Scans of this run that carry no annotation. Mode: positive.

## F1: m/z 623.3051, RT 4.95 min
"123.078","1";
"125.094","2";
"126.094","1";
"171.101","1";
"189.112","1";
"191.065","1";
"209.081","6";
"211.092","1";
"212.096","1";
"213.118","1";
"225.115","1";
"227.127","1";
"233.080","1";
"249.106","2";
"307.180","1";
"309.209","2";
"337.105","4";
"413.218","2";
"415.239","1";
"435.201","9";
"436.194","2";
"437.211","5";
"460.370","1";
"585.333","2";
"620.375","2";
"621.324","5";
"621.422","10";
"623.305","100"

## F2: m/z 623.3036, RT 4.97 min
"123.078","3";
"125.094","2";
"209.080","5";
"211.085","2";
"227.120","5";
"249.109","2";
"293.208","3";
"307.187","3";
"337.102","4";
"338.109","2";
"339.111","2";
"349.215","2";
"365.145","3";
"380.263","2";
"399.233","2";
"435.193","6";
"436.207","2";
"437.216","7";
"449.257","2";
"486.728","2";
"609.353","2";
"620.266","2";
"620.355","3";
"621.274","3";
"621.308","3";
"621.366","4";
"621.426","12";
"623.304","100"

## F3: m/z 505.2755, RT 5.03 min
"80.085","12";
"119.081","16";
"155.106","13";
"175.114","10";
"217.129","11";
"227.045","12";
"233.082","10";
"252.169","10";
"256.317","12";
"259.156","12";
"305.345","10";
"317.172","22";
"318.175","12";
"333.203","16";
"335.231","11";
"337.117","19";
"349.186","14";
"350.156","13";
"383.181","10";
"411.242","13";
"429.310","15";
"499.256","12";
"502.253","11";
"502.358","16";
"503.218","16";
"503.264","26";
"503.357","100";
"505.274","83"

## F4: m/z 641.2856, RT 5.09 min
"117.092","4";
"189.120","4";
"199.070","4";
"227.061","7";
"227.128","31";
"228.131","7";
"245.072","15";
"249.156","4";
"263.080","27";
"277.145","4";
"319.107","4";
"325.184","4";
"335.226","4";
"337.104","14";
"337.235","4";
"338.101","8";
"412.291","4";
"425.179","4";
"435.177","3";
"453.092","8";
"453.180","29";
"454.192","10";
"471.191","17";
"637.402","4";
"638.311","6";
"639.329","11";
"639.437","4";
"641.285","100"

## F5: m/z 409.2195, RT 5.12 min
"95.086","4";
"99.033","4";
"125.060","4";
"126.986","6";
"143.101","4";
"165.090","6";
"191.183","5";
"201.157","4";
"205.025","5";
"205.160","5";
"222.041","4";
"223.091","4";
"243.170","4";
"257.046","5";
"287.090","5";
"287.157","5";
"303.667","4";
"305.228","5";
"337.139","4";
"363.159","5";
"371.222","4";
"379.181","5";
"379.280","7";
"381.692","5";
"390.269","5";
"391.275","5";
"407.239","24";
"409.219","100"

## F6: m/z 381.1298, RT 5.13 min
"84.061","4";
"90.885","4";
"93.069","4";
"123.082","3";
"123.121","4";
"127.076","3";
"135.081","4";
"147.078","3";
"151.109","4";
"173.793","4";
"183.141","3";
"195.002","5";
"195.109","3";
"203.179","3";
"213.034","4";
"243.098","3";
"248.083","3";
"258.062","4";
"259.209","4";
"268.121","3";
"274.110","4";
"315.115","3";
"335.205","5";
"363.213","5";
"372.934","3";
"379.207","5";
"379.281","5";
"381.134","100"

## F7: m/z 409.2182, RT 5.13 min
"121.067","3";
"124.049","3";
"133.088","3";
"135.113","3";
"137.060","4";
"145.057","4";
"163.158","4";
"188.152","3";
"191.211","4";
"192.885","3";
"213.165","3";
"243.200","3";
"245.054","4";
"248.115","3";
"249.039","3";
"251.161","4";
"260.137","4";
"264.119","4";
"271.004","4";
"277.216","5";
"311.111","3";
"349.777","3";
"362.816","3";
"375.251","5";
"390.279","4";
"391.257","5";
"407.198","12";
"409.218","100"

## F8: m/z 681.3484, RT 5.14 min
"199.102","3";
"245.131","3";
"321.206","5";
"337.105","55";
"337.231","7";
"338.107","16";
"350.147","3";
"365.138","100";
"366.136","28";
"366.238","3";
"367.138","8";
"367.205","6";
"369.187","3";
"370.167","3";
"381.134","11";
"382.143","4";
"437.210","3";
"475.210","3";
"491.244","2";
"501.242","4";
"568.742","3";
"571.341","3";
"635.258","3";
"677.446","4";
"678.404","6";
"679.347","7";
"679.460","28";
"681.347","52"

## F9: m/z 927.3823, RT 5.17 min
"207.118","7";
"250.914","5";
"305.188","6";
"316.145","6";
"418.746","5";
"425.230","6";
"427.242","7";
"469.161","8";
"482.212","6";
"509.230","8";
"565.963","5";
"589.800","5";
"609.714","6";
"627.272","8";
"678.981","11";
"687.309","6";
"747.332","8";
"749.332","6";
"790.989","9";
"791.999","8";
"807.340","17";
"867.364","22";
"868.378","13";
"923.010","63";
"923.499","8";
"924.019","22";
"924.473","9";
"927.378","100"

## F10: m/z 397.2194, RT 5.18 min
"136.121","2";
"138.065","2";
"151.077","3";
"158.114","3";
"165.069","2";
"181.120","3";
"184.143","3";
"194.091","3";
"195.115","3";
"195.139","4";
"196.995","2";
"204.014","2";
"215.186","4";
"247.172","3";
"252.134","3";
"269.072","3";
"287.196","2";
"308.143","3";
"349.174","3";
"357.287","5";
"371.211","3";
"377.210","2";
"377.282","3";
"379.242","2";
"395.104","2";
"395.144","3";
"395.230","8";
"397.219","100"

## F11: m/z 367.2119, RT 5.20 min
"81.069","2";
"149.129","3";
"167.113","3";
"184.129","3";
"193.124","2";
"207.041","3";
"209.148","2";
"213.051","2";
"231.110","2";
"243.107","2";
"249.133","3";
"249.158","2";
"255.087","3";
"255.219","2";
"274.093","2";
"275.196","3";
"288.068","2";
"313.984","3";
"318.117","2";
"349.242","3";
"365.050","2";
"365.135","100";
"365.184","5";
"365.230","38";
"367.208","32"

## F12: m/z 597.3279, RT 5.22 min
"123.014","2";
"139.075","3";
"149.097","5";
"153.091","4";
"160.004","3";
"167.142","3";
"181.118","4";
"189.123","3";
"227.129","3";
"241.148","2";
"247.090","3";
"255.027","3";
"283.111","3";
"283.183","4";
"285.152","3";
"337.106","4";
"363.221","3";
"369.189","3";
"374.240","3";
"394.925","3";
"452.046","3";
"453.245","3";
"471.032","3";
"579.334","4";
"594.337","8";
"594.370","4";
"595.306","23";
"597.326","100"

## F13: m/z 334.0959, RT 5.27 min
"105.033","10";
"149.059","100";
"150.063","14";
"215.022","3";
"334.097","20"

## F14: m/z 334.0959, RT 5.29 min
"105.033","12";
"149.059","100";
"150.063","13";
"179.002","2";
"197.012","2";
"215.022","3";
"334.096","23"

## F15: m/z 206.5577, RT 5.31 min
"84.043","5";
"105.033","100";
"107.036","5";
"119.087","6";
"122.102","5";
"133.083","5";
"148.085","8";
"148.102","7";
"160.990","4";
"165.116","17";
"166.099","4";
"179.002","22";
"180.003","5";
"188.152","6";
"189.077","4";
"195.047","32";
"197.012","59";
"197.959","4";
"200.991","4";
"204.050","20";
"204.229","5"

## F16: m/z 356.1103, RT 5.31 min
"98.070","3";
"105.033","35";
"107.087","5";
"115.074","3";
"133.024","3";
"147.117","5";
"149.061","100";
"159.102","3";
"161.131","5";
"188.095","3";
"189.106","3";
"197.013","4";
"197.190","4";
"208.047","3";
"215.021","8";
"215.175","7";
"227.071","3";
"230.994","3";
"233.105","3";
"247.166","6";
"286.070","4";
"295.183","3";
"311.073","7";
"319.233","4";
"337.251","7";
"338.278","3";
"339.258","7";
"343.180","3"

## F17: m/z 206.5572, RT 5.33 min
"95.083","7";
"96.053","6";
"105.033","100";
"106.033","9";
"136.072","6";
"150.983","9";
"151.115","4";
"151.985","4";
"160.985","7";
"161.994","6";
"165.117","14";
"165.155","6";
"166.091","10";
"166.119","7";
"168.955","5";
"179.000","14";
"182.974","5";
"189.128","8";
"189.170","6";
"194.976","7";
"195.050","34";
"197.012","35";
"198.015","3";
"198.079","5";
"199.012","13";
"204.058","11"

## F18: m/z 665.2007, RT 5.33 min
"149.061","4";
"258.267","3";
"319.188","3";
"334.095","6";
"337.104","100";
"337.208","4";
"338.111","15";
"339.100","3";
"339.254","11";
"349.156","3";
"349.193","6";
"351.080","6";
"351.118","3";
"351.214","6";
"352.124","5";
"353.079","26";
"354.069","3";
"355.179","3";
"355.216","14";
"371.158","3";
"373.225","26";
"374.243","5";
"391.233","4";
"527.156","3";
"661.333","3";
"662.326","6";
"662.720","3";
"663.424","3"

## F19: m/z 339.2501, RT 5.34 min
"337.104","100";
"339.249","13"

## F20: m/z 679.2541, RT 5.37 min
"337.105","58";
"338.107","13";
"339.110","2";
"363.180","2";
"363.210","2";
"365.136","100";
"365.234","3";
"366.138","20";
"367.138","2";
"677.379","2";
"677.440","6"

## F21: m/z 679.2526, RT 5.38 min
"337.107","66";
"338.107","13";
"339.106","3";
"365.136","100";
"365.228","5";
"366.137","24";
"367.145","3";
"367.224","3";
"677.415","4";
"677.467","4"

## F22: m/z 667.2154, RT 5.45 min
"233.079","7";
"247.085","3";
"261.102","5";
"335.222","2";
"337.104","100";
"337.234","29";
"338.108","15";
"338.243","8";
"339.114","3";
"339.248","17";
"340.254","3";
"349.202","2";
"351.210","2";
"353.099","13";
"355.216","4";
"371.204","2";
"373.228","7";
"374.235","2";
"664.337","7";
"665.345","2"

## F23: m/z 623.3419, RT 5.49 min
"125.023","2";
"173.134","2";
"185.054","2";
"209.105","2";
"227.125","5";
"307.151","3";
"309.167","3";
"337.107","10";
"337.234","3";
"339.251","2";
"341.195","3";
"365.136","5";
"365.359","2";
"374.230","2";
"409.351","2";
"416.239","2";
"417.189","2";
"435.242","2";
"436.242","3";
"437.218","6";
"441.330","2";
"575.373","2";
"586.323","3";
"620.383","4";
"621.298","2";
"621.356","6";
"621.396","6";
"623.342","100"

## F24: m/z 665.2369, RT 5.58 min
"335.226","3";
"337.107","64";
"338.105","9";
"339.287","3";
"343.302","2";
"349.192","3";
"351.065","4";
"351.120","100";
"351.193","2";
"352.124","27";
"353.128","3";
"365.234","4";
"429.710","2";
"477.250","3";
"506.349","2";
"663.333","3";
"663.369","3";
"663.416","6"

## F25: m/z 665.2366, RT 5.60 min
"335.218","3";
"337.105","69";
"338.108","13";
"351.066","2";
"351.120","100";
"352.124","18";
"365.144","2";
"663.386","3"

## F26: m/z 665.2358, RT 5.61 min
"149.059","2";
"337.105","69";
"337.235","3";
"338.109","14";
"339.110","4";
"351.120","100";
"352.127","25";
"663.419","4"

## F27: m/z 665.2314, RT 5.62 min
"124.082","5";
"165.133","4";
"208.219","4";
"213.117","4";
"215.135","5";
"219.112","4";
"319.236","5";
"331.191","5";
"335.123","4";
"335.163","5";
"336.207","4";
"337.105","61";
"337.196","4";
"337.233","5";
"338.098","7";
"338.116","7";
"339.114","7";
"347.688","4";
"349.114","4";
"351.119","100";
"351.239","4";
"352.123","20";
"365.134","9";
"429.258","5";
"435.160","5";
"646.440","4";
"663.370","5";
"663.430","17"

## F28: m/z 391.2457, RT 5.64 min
"85.099","3";
"93.071","3";
"107.084","4";
"133.104","3";
"137.104","4";
"150.100","3";
"153.092","4";
"185.130","3";
"227.047","4";
"239.196","3";
"255.054","6";
"263.080","3";
"274.151","4";
"292.228","3";
"293.210","4";
"302.093","3";
"305.219","3";
"316.249","4";
"329.216","3";
"331.260","3";
"342.210","4";
"344.954","4";
"367.695","3";
"371.209","4";
"371.279","4";
"371.699","5";
"387.882","5";
"391.246","100"

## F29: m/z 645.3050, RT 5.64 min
"85.032","4";
"87.048","6";
"101.062","5";
"149.060","12";
"171.099","4";
"201.157","4";
"210.111","6";
"313.091","4";
"330.917","4";
"331.189","100";
"332.191","9";
"333.201","32";
"334.085","4";
"334.204","9";
"335.183","4";
"335.223","17";
"337.106","97";
"337.244","8";
"338.106","14";
"371.238","4";
"375.154","4";
"375.202","7";
"423.208","4";
"455.264","4";
"526.372","4";
"550.325","5";
"643.352","7";
"643.446","5"

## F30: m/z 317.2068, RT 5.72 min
"105.032","10";
"148.991","4";
"149.059","100";
"150.064","23";
"151.064","4";
"269.134","2";
"279.234","3";
"299.194","2";
"317.205","14"

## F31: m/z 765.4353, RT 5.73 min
"189.109","11";
"199.123","10";
"211.096","10";
"227.129","15";
"281.227","10";
"337.099","14";
"351.211","12";
"355.187","11";
"393.270","12";
"397.298","9";
"416.235","9";
"423.170","10";
"451.058","21";
"454.293","29";
"468.984","10";
"469.044","12";
"496.223","13";
"498.277","10";
"550.769","10";
"577.327","13";
"632.762","12";
"665.248","12";
"670.802","10";
"743.628","10";
"746.460","10";
"761.416","10";
"763.420","41";
"765.435","100"

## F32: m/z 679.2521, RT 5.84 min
"335.216","2";
"337.105","100";
"338.106","18";
"365.135","74";
"366.138","17";
"676.411","3";
"677.412","2"

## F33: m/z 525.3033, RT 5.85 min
"97.061","5";
"99.080","7";
"109.067","6";
"168.108","5";
"184.076","8";
"189.114","5";
"200.144","8";
"265.157","6";
"275.144","5";
"281.168","6";
"293.209","5";
"307.142","5";
"315.207","6";
"317.230","8";
"369.175","7";
"419.268","6";
"427.656","5";
"436.276","5";
"438.245","5";
"490.284","5";
"493.317","8";
"505.204","5";
"506.385","5";
"509.337","10";
"522.310","6";
"523.289","63";
"523.589","5";
"525.306","100"

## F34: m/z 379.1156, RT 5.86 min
"95.054","3";
"105.033","28";
"137.137","2";
"147.021","2";
"149.063","3";
"149.133","3";
"163.075","100";
"164.078","8";
"179.088","3";
"195.103","2";
"201.091","2";
"207.096","3";
"213.120","2";
"220.131","2";
"225.154","2";
"253.102","2";
"263.077","3";
"285.031","3";
"299.063","2";
"301.111","3";
"369.183","2";
"369.747","4";
"376.859","3";
"377.214","2";
"377.265","3";
"377.315","2";
"379.112","90"

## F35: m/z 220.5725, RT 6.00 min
"81.069","4";
"100.969","4";
"105.034","100";
"106.037","10";
"106.887","4";
"150.984","18";
"160.944","5";
"160.993","7";
"161.095","5";
"161.134","7";
"161.988","4";
"162.133","5";
"163.077","32";
"167.968","7";
"168.992","5";
"173.043","7";
"173.106","7";
"179.004","4";
"193.978","4";
"195.977","5";
"197.013","28";
"198.016","4";
"209.037","5";
"209.063","53";
"212.988","8";
"215.021","69";
"218.066","16";
"219.070","5"

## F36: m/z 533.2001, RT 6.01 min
"105.033","12";
"160.991","2";
"163.074","19";
"164.080","2";
"179.001","3";
"197.012","8";
"215.023","4";
"301.110","5";
"319.052","3";
"362.127","100";
"363.132","15";
"364.126","2";
"381.098","3";
"399.112","12";
"400.109","2";
"503.138","18";
"504.141","7";
"521.149","9";
"522.149","3"

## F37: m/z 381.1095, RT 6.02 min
"85.075","10";
"99.080","8";
"107.087","11";
"109.098","10";
"125.082","9";
"127.073","7";
"135.041","6";
"145.064","8";
"149.134","14";
"228.027","9";
"267.202","7";
"274.187","9";
"282.934","8";
"307.116","6";
"319.206","19";
"319.260","7";
"326.229","8";
"329.246","7";
"334.203","6";
"337.285","9";
"339.213","11";
"347.241","6";
"363.252","12";
"363.308","9";
"377.067","8";
"379.141","6";
"379.216","10";
"381.112","100"

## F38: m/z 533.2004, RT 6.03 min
"105.034","10";
"146.090","2";
"163.077","17";
"197.012","5";
"215.023","2";
"301.108","5";
"319.058","3";
"362.128","100";
"363.130","11";
"364.132","3";
"399.114","8";
"503.137","12";
"504.138","5";
"521.146","4";
"522.161","3";
"531.357","3"

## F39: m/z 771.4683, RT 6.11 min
"85.101","2";
"87.045","2";
"89.059","9";
"121.065","2";
"124.082","2";
"133.085","13";
"165.090","2";
"175.099","2";
"177.112","6";
"199.127","2";
"221.138","4";
"243.150","2";
"247.204","4";
"248.211","2";
"265.165","4";
"291.227","3";
"407.205","2";
"451.224","2";
"495.254","2";
"760.473","6";
"760.979","3";
"761.483","2";
"767.504","3";
"768.008","2";
"768.467","3";
"768.984","63";
"769.487","46";
"771.464","100"

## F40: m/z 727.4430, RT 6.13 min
"85.100","2";
"87.044","2";
"89.060","11";
"121.064","2";
"133.084","10";
"144.078","2";
"147.079","2";
"165.089","2";
"166.091","3";
"175.096","2";
"177.113","7";
"221.137","6";
"243.120","2";
"243.151","3";
"247.203","4";
"265.166","3";
"291.230","5";
"309.187","2";
"407.203","4";
"451.230","3";
"495.255","2";
"716.446","5";
"716.958","3";
"717.444","2";
"724.420","2";
"724.957","50";
"725.460","42";
"727.436","100"

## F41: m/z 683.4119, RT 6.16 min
"85.102","2";
"87.043","2";
"89.060","8";
"133.086","10";
"144.077","3";
"165.091","2";
"177.112","8";
"199.128","2";
"221.136","5";
"243.149","3";
"247.206","5";
"265.163","2";
"291.230","4";
"337.103","3";
"363.183","2";
"365.135","4";
"366.138","4";
"367.138","2";
"407.208","2";
"451.231","2";
"495.257","2";
"672.416","6";
"672.914","4";
"673.415","2";
"680.404","4";
"680.933","45";
"681.434","32";
"683.409","100"

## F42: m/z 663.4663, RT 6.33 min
"87.043","1";
"89.061","2";
"124.998","4";
"131.068","2";
"133.086","3";
"133.975","1";
"147.081","2";
"165.089","2";
"184.073","21";
"184.108","1";
"189.112","1";
"247.210","2";
"319.210","2";
"327.190","2";
"365.135","18";
"366.137","7";
"502.381","1";
"503.383","1";
"512.297","1";
"643.437","2";
"657.411","1";
"660.450","3";
"660.530","2";
"660.573","1";
"661.400","5";
"661.451","25";
"661.900","3";
"663.467","100"

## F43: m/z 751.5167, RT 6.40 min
"89.061","1";
"747.564","1";
"748.572","2";
"749.394","1";
"749.491","1";
"751.517","100"

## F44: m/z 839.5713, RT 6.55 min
"133.084","1";
"177.113","1";
"835.617","3";
"836.621","2";
"837.628","1";
"839.571","100"

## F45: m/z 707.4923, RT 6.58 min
"704.545","1";
"707.493","100"

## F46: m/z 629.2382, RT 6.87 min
"89.061","3";
"103.040","2";
"111.118","2";
"130.083","2";
"133.085","5";
"177.110","2";
"189.015","3";
"221.153","2";
"259.170","2";
"261.110","12";
"269.183","2";
"293.209","2";
"312.265","2";
"337.108","2";
"338.104","2";
"385.168","2";
"409.129","15";
"443.322","2";
"449.159","2";
"450.391","2";
"507.199","10";
"508.206","2";
"587.419","2";
"611.464","5";
"626.433","2";
"627.401","3";
"627.447","2";
"629.236","100"

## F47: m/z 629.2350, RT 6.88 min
"87.059","2";
"89.058","3";
"101.068","3";
"111.118","3";
"133.084","3";
"161.130","2";
"177.110","5";
"192.143","2";
"261.080","3";
"261.110","10";
"262.111","3";
"287.084","2";
"295.233","2";
"315.202","2";
"319.182","2";
"337.104","13";
"338.110","3";
"409.125","18";
"415.257","5";
"425.333","2";
"507.199","5";
"508.204","2";
"595.449","2";
"611.474","9";
"612.466","5";
"627.346","3";
"627.433","5";
"629.236","100"

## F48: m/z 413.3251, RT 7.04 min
"81.071","1";
"97.103","1";
"109.063","1";
"119.085","1";
"135.118","1";
"136.124","1";
"137.061","1";
"141.072","1";
"147.116","1";
"149.060","2";
"159.118","2";
"161.099","1";
"171.119","1";
"176.114","1";
"222.162","1";
"243.053","1";
"271.207","1";
"275.271","1";
"275.301","1";
"315.260","1";
"335.086","1";
"353.326","1";
"393.344","1";
"395.378","1";
"411.316","2";
"411.365","12";
"411.491","1";
"413.325","100"

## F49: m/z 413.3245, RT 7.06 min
"121.099","1";
"129.021","1";
"135.121","1";
"137.104","1";
"149.061","1";
"149.133","1";
"151.073","1";
"161.094","2";
"175.110","1";
"215.147","1";
"243.172","1";
"249.262","1";
"263.230","1";
"275.272","1";
"277.221","1";
"287.271","1";
"305.295","1";
"375.347","1";
"395.326","1";
"411.306","2";
"411.362","22";
"413.324","100"

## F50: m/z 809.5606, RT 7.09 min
"133.083","2";
"211.093","2";
"297.149","1";
"338.104","2";
"339.284","1";
"347.260","2";
"365.136","1";
"479.349","2";
"483.341","4";
"491.331","2";
"492.336","3";
"493.323","2";
"493.348","2";
"495.242","1";
"495.270","2";
"496.262","2";
"507.429","2";
"571.775","2";
"630.620","2";
"792.675","2";
"805.536","3";
"805.609","7";
"806.562","2";
"806.620","5";
"807.460","4";
"807.516","5";
"807.591","2";
"809.560","100"

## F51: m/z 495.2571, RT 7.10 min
"89.057","8";
"113.093","7";
"155.014","9";
"155.106","11";
"171.116","8";
"181.084","7";
"198.012","7";
"211.087","7";
"212.094","7";
"221.190","7";
"225.784","6";
"229.017","7";
"229.051","8";
"251.111","6";
"267.132","7";
"322.344","11";
"336.244","6";
"388.919","9";
"440.194","7";
"477.307","6";
"477.365","6";
"478.118","7";
"479.395","12";
"492.333","21";
"492.379","6";
"493.285","15";
"493.350","36";
"495.257","100"

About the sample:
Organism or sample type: Homo sapiens
MS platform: maXis
Material: feces
Dataset: Danone fermentation study
Keywords: fecal, fermentation, fermented foods
Repository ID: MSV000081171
